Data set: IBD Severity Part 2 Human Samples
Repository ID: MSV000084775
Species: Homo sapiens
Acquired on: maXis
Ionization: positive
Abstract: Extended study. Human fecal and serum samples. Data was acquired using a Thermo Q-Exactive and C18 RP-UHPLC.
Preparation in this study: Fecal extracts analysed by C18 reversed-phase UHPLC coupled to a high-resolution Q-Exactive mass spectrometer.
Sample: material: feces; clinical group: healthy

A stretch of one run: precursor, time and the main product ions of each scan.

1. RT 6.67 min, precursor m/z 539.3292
86.0956 -> I=13
104.1069 -> I=100
146.9821 -> I=18
221.1526 -> I=9
265.0892 -> I=9
339.2896 -> I=24
340.2880 -> I=10
414.8910 -> I=9
421.2021 -> I=10
441.2373 -> I=16
445.2075 -> I=10
485.2663 -> I=44
505.3495 -> I=11

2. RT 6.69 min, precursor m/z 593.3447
180.1016 -> I=33
181.1059 -> I=4
299.1381 -> I=4
301.1545 -> I=100
302.1583 -> I=20

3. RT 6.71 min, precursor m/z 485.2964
98.9841 -> I=6
110.0586 -> I=11
123.1135 -> I=6
155.0111 -> I=15
173.0204 -> I=11
175.1452 -> I=6
262.8812 -> I=5
298.1885 -> I=6
313.2745 -> I=100
314.2783 -> I=23
339.2671 -> I=8
448.3138 -> I=9

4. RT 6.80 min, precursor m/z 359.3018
69.0685 -> I=7
79.0542 -> I=13
81.0709 -> I=57
83.0850 -> I=12
91.0541 -> I=7
93.0694 -> I=44
95.0857 -> I=57
97.0654 -> I=7
101.0584 -> I=7
105.0691 -> I=14
107.0852 -> I=73
109.1015 -> I=56
119.0849 -> I=30
121.1009 -> I=46
122.1058 -> I=10
123.0829 -> I=9
123.1164 -> I=15
133.1032 -> I=23
135.0826 -> I=10
135.1171 -> I=100
136.1185 -> I=10
145.1030 -> I=17
147.1143 -> I=17
149.1314 -> I=49
151.1129 -> I=9
159.1150 -> I=12
161.1313 -> I=14
163.1462 -> I=18
167.1048 -> I=12
173.1341 -> I=9
177.1642 -> I=7
181.1252 -> I=7
189.1654 -> I=8
195.1379 -> I=11
213.1645 -> I=14
231.1712 -> I=7

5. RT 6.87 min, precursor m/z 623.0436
289.9453 -> I=5
331.9568 -> I=10
351.9628 -> I=6
393.9710 -> I=15
413.9787 -> I=11
415.9737 -> I=13
455.9885 -> I=15
457.9868 -> I=5
475.9930 -> I=17
477.9909 -> I=33
540.0062 -> I=100
541.0115 -> I=10
558.0174 -> I=30

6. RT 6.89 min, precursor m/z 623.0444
274.9360 -> I=4
331.9544 -> I=9
351.9632 -> I=5
393.9683 -> I=13
413.9788 -> I=12
415.9765 -> I=11
455.9898 -> I=18
475.9912 -> I=12
477.9885 -> I=37
478.9858 -> I=5
540.0063 -> I=100
541.0106 -> I=9
558.0147 -> I=31

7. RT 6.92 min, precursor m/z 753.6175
109.1007 -> I=4
135.1169 -> I=6
149.1323 -> I=8
163.1489 -> I=8
169.1220 -> I=4
177.1639 -> I=7
181.1224 -> I=4
191.1807 -> I=4
195.1375 -> I=8
209.1539 -> I=5
223.1689 -> I=5
245.2270 -> I=5
249.1847 -> I=8
263.2005 -> I=6
277.2160 -> I=4
323.2733 -> I=11
341.2838 -> I=18
342.2866 -> I=4
359.2947 -> I=100
360.2986 -> I=30
361.3039 -> I=3

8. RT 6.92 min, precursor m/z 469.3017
90.9782 -> I=5
95.0849 -> I=4
98.9840 -> I=59
109.1000 -> I=5
155.0105 -> I=100
156.0144 -> I=4
229.0505 -> I=5
413.2179 -> I=5
421.2696 -> I=19
429.2991 -> I=6
430.2921 -> I=3
433.2804 -> I=3

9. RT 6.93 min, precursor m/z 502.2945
397.2423 -> I=29
398.2455 -> I=6
415.2518 -> I=50
416.2563 -> I=15
433.2641 -> I=73
434.2666 -> I=18
435.2719 -> I=6
451.2740 -> I=100
452.2768 -> I=32
453.2778 -> I=4
454.2731 -> I=3
469.2828 -> I=4

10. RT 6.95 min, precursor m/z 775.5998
149.0948 -> I=3
323.2723 -> I=4
359.2930 -> I=11
360.2953 -> I=4
399.2875 -> I=100
400.2903 -> I=37
401.2952 -> I=4
451.2775 -> I=4
755.5320 -> I=3
756.5469 -> I=4
773.5590 -> I=5

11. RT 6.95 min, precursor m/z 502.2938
397.2418 -> I=24
398.2465 -> I=7
415.2538 -> I=46
416.2548 -> I=11
433.2622 -> I=73
434.2646 -> I=15
435.2704 -> I=5
451.2742 -> I=100
452.2757 -> I=20
453.2836 -> I=4
469.2827 -> I=4

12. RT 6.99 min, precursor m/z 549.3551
180.1022 -> I=19
229.1695 -> I=5
257.1647 -> I=100
258.1685 -> I=18

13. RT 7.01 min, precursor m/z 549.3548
180.1025 -> I=10
229.1720 -> I=4
257.1645 -> I=100
258.1684 -> I=18

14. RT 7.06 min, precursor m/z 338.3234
97.1025 -> I=3
268.3001 -> I=100
269.3041 -> I=24

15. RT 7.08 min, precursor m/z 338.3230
268.2997 -> I=100
269.3047 -> I=13

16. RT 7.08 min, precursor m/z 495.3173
75.8808 -> I=5
81.0697 -> I=6
95.0856 -> I=11
98.9839 -> I=64
100.9903 -> I=5
109.1011 -> I=8
111.1161 -> I=6
137.1276 -> I=4
155.0116 -> I=100
173.0234 -> I=8
184.0712 -> I=6
327.2859 -> I=6
413.2400 -> I=10
431.2401 -> I=8
449.2530 -> I=6
451.2760 -> I=6
495.3106 -> I=6

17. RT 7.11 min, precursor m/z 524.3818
86.0961 -> I=7
104.1070 -> I=37
105.1108 -> I=5
124.9995 -> I=7
184.0733 -> I=100
185.0753 -> I=6
341.3058 -> I=3
506.3618 -> I=7

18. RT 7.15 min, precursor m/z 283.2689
55.0542 -> I=9
57.0687 -> I=7
67.0531 -> I=39
69.0700 -> I=91
71.0841 -> I=14
73.0642 -> I=9
77.0382 -> I=14
79.0537 -> I=93
81.0699 -> I=68
83.0486 -> I=21
83.0857 -> I=96
91.0537 -> I=31
92.0650 -> I=7
93.0696 -> I=92
94.0725 -> I=13
95.0852 -> I=100
96.0894 -> I=6
97.0650 -> I=77
97.1016 -> I=28
101.0609 -> I=7
105.0693 -> I=13
107.0848 -> I=97
108.0876 -> I=9
109.1009 -> I=46
111.0786 -> I=38
111.1180 -> I=8
121.1005 -> I=57
122.1072 -> I=10
123.1166 -> I=7
125.0998 -> I=8
135.1179 -> I=49
136.9309 -> I=7
139.1118 -> I=19
149.1324 -> I=30
153.1266 -> I=12
163.1471 -> I=17

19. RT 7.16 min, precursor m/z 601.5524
71.0849 -> I=11
85.1013 -> I=11
86.1053 -> I=7
97.1025 -> I=9
107.0840 -> I=12
111.0801 -> I=9
111.1155 -> I=16
115.0732 -> I=7
121.1029 -> I=8
125.0951 -> I=8
125.1303 -> I=7
129.0886 -> I=7
135.1179 -> I=11
137.1333 -> I=8
149.1328 -> I=14
151.1469 -> I=12
153.1288 -> I=8
155.1806 -> I=7
157.1232 -> I=13
163.1487 -> I=16
165.1626 -> I=7
167.1423 -> I=15
171.1382 -> I=14
177.1641 -> I=9
181.1585 -> I=20
191.1811 -> I=18
195.1758 -> I=17
199.1673 -> I=10
205.1976 -> I=7
209.1917 -> I=20
223.2081 -> I=8
247.2419 -> I=75
265.2526 -> I=93
266.2559 -> I=21
283.2632 -> I=100
284.2693 -> I=17

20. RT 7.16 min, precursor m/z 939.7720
323.2565 -> I=3
345.2364 -> I=7
357.2329 -> I=7
639.4869 -> I=100
640.4911 -> I=44
641.4865 -> I=13

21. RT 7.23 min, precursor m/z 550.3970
104.1075 -> I=33
124.9998 -> I=10
184.0730 -> I=100
185.0761 -> I=16
258.1089 -> I=11
261.1128 -> I=5
367.3233 -> I=6
494.0038 -> I=10

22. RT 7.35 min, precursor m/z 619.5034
321.2399 -> I=100
322.2451 -> I=20
351.9635 -> I=4
393.9707 -> I=6
415.9721 -> I=5
455.9886 -> I=5
457.9845 -> I=4
475.9962 -> I=8
477.9880 -> I=23
540.0054 -> I=57
558.0133 -> I=12

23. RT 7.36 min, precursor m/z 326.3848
71.0851 -> I=3
184.2060 -> I=16
186.2214 -> I=100
187.2212 -> I=15
207.0565 -> I=3

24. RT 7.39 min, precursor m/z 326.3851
184.2059 -> I=11
186.0171 -> I=4
186.2221 -> I=100
187.2223 -> I=14

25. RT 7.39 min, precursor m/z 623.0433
321.2393 -> I=9
393.9698 -> I=18
413.9810 -> I=10
415.9733 -> I=5
455.9851 -> I=13
475.9964 -> I=16
477.9899 -> I=24
540.0057 -> I=100
541.0074 -> I=10
558.0157 -> I=27

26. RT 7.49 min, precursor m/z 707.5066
371.2068 -> I=97
425.3406 -> I=100
502.8470 -> I=98
523.1028 -> I=98

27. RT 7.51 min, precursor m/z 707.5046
707.4928 -> I=100

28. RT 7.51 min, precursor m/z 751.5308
262.9219 -> I=5
592.4330 -> I=13
640.4280 -> I=5
718.5351 -> I=5
749.3198 -> I=5
751.5223 -> I=100

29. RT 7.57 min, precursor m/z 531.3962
82.9447 -> I=56
144.0858 -> I=43
161.1123 -> I=58
195.0033 -> I=100

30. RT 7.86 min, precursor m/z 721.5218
90.9771 -> I=100
357.2835 -> I=85

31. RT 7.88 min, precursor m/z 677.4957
117.9978 -> I=70
158.9672 -> I=77
350.9973 -> I=68
631.6744 -> I=81
675.4106 -> I=100

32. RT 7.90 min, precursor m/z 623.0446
289.9445 -> I=6
291.9386 -> I=7
331.9520 -> I=13
351.9576 -> I=10
352.9480 -> I=5
353.9514 -> I=4
354.9569 -> I=4
373.9631 -> I=6
393.9707 -> I=22
413.9761 -> I=11
415.9742 -> I=11
455.9914 -> I=18
457.9830 -> I=6
475.9906 -> I=21
477.9906 -> I=37
478.9825 -> I=9
540.0065 -> I=100
541.0026 -> I=17
558.0152 -> I=33
559.0211 -> I=5

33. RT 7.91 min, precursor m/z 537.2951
145.0865 -> I=51
159.1006 -> I=9
262.9203 -> I=14
284.2900 -> I=9
437.2781 -> I=21
438.2634 -> I=10
449.2392 -> I=13
450.2418 -> I=11
463.2474 -> I=9
497.2840 -> I=21
508.2422 -> I=13
509.2928 -> I=100
510.2918 -> I=37
512.3068 -> I=9
522.2601 -> I=12

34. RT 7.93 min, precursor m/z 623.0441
331.9570 -> I=10
351.9601 -> I=5
393.9740 -> I=15
413.9763 -> I=16
415.9727 -> I=12
455.9855 -> I=16
457.9811 -> I=5
475.9958 -> I=16
476.9955 -> I=7
477.9868 -> I=36
478.9921 -> I=7
540.0062 -> I=100
541.0062 -> I=13
558.0173 -> I=38

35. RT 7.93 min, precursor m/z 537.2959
98.9859 -> I=4
145.0858 -> I=35
155.0109 -> I=16
185.1301 -> I=4
200.9502 -> I=4
262.9241 -> I=3
281.0733 -> I=4
422.2516 -> I=6
435.2241 -> I=4
436.2684 -> I=4
437.2705 -> I=17
438.2691 -> I=14
449.2488 -> I=7
450.2414 -> I=4
465.3109 -> I=4
493.2238 -> I=5
494.2593 -> I=4
495.3118 -> I=5
497.2740 -> I=5
508.2379 -> I=6
509.2910 -> I=100
510.3006 -> I=43
511.2987 -> I=13
522.2650 -> I=16
523.2722 -> I=6

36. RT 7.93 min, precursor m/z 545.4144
501.3330 -> I=100

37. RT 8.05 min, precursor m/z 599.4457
319.1942 -> I=50
320.1947 -> I=6
337.2050 -> I=100
338.2106 -> I=18
355.2131 -> I=14

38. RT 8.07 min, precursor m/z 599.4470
302.1540 -> I=5
307.0783 -> I=5
319.1960 -> I=59
320.1972 -> I=9
337.2036 -> I=100
338.2101 -> I=24
339.2100 -> I=7
355.2162 -> I=13
356.2311 -> I=7

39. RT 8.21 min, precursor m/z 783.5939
230.1123 -> I=6
247.1685 -> I=5
319.2451 -> I=3
339.2690 -> I=5
355.2638 -> I=100
356.2673 -> I=17
357.2789 -> I=28
358.2813 -> I=8
729.5425 -> I=5
730.5457 -> I=4
747.5681 -> I=3

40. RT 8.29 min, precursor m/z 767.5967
275.1915 -> I=6
335.2545 -> I=16
339.2644 -> I=16
357.2788 -> I=100
358.2812 -> I=39
369.1289 -> I=5
499.4044 -> I=7
